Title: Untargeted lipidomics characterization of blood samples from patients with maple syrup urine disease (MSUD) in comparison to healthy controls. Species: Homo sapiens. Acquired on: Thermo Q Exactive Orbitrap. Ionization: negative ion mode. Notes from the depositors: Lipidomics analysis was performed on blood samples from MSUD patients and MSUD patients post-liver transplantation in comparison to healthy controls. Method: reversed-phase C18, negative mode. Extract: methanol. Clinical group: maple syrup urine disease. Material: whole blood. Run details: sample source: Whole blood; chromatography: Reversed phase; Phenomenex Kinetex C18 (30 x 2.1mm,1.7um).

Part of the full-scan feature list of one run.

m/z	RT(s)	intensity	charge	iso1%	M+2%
515.389	191	1.3e5	-	-	-
299.149	191	5.5e4	-	-	-
207.011	192	1.3e5	-	-	-
309.174	192	1.2e5	-	-	-
159.974	192	1.1e5	-	-	-
329.288	192	9.0e4	-	-	-
327.233	192	8.1e4	-	-	-
307.194	192	7.7e4	-	-	-
667.515	193	2.1e5	-	-	-
843.987	193	1.7e5	-	-	-
533.352	193	1.5e5	-	-	-
403.264	193	6.5e4	-	-	-
876.614	194	1.6e5	-	-	-
681.531	196	1.3e5	-	-	-
245.103	196	7.1e4	-	-	-
149.008	196	6.3e4	-	-	-
726.580	197	1.6e5	-	-	-
536.406	197	8.2e4	-	-	-
878.626	199	2.0e5	-	-	-
673.505	199	1.6e5	-	-	-
461.349	199	8.9e4	-	-	-
536.380	199	7.7e4	-	-	-
813.540	201	2.0e5	-	-	-
331.264	201	1.2e5	-	-	-
699.477	201	1.2e5	-	-	-
509.361	201	8.4e4	-	-	-
637.505	206	2.1e5	-	-	-
663.521	206	1.6e5	-	-	-
1002.754	206	1.3e5	-	-	-
700.481	206	7.0e4	-	-	-
1135.791	207	2.0e5	-	-	-
773.649	207	1.1e5	-	-	-
231.087	207	5.4e4	-	-	-
720.615	208	8.8e4	-	-	-
910.692	210	2.0e5	-	-	-
375.294	210	7.0e4	-	-	-
519.390	210	6.9e4	-	-	-
928.872	211	1.3e5	-	-	-
762.662	211	1.1e5	-	-	-
759.609	211	1.0e5	-	-	-
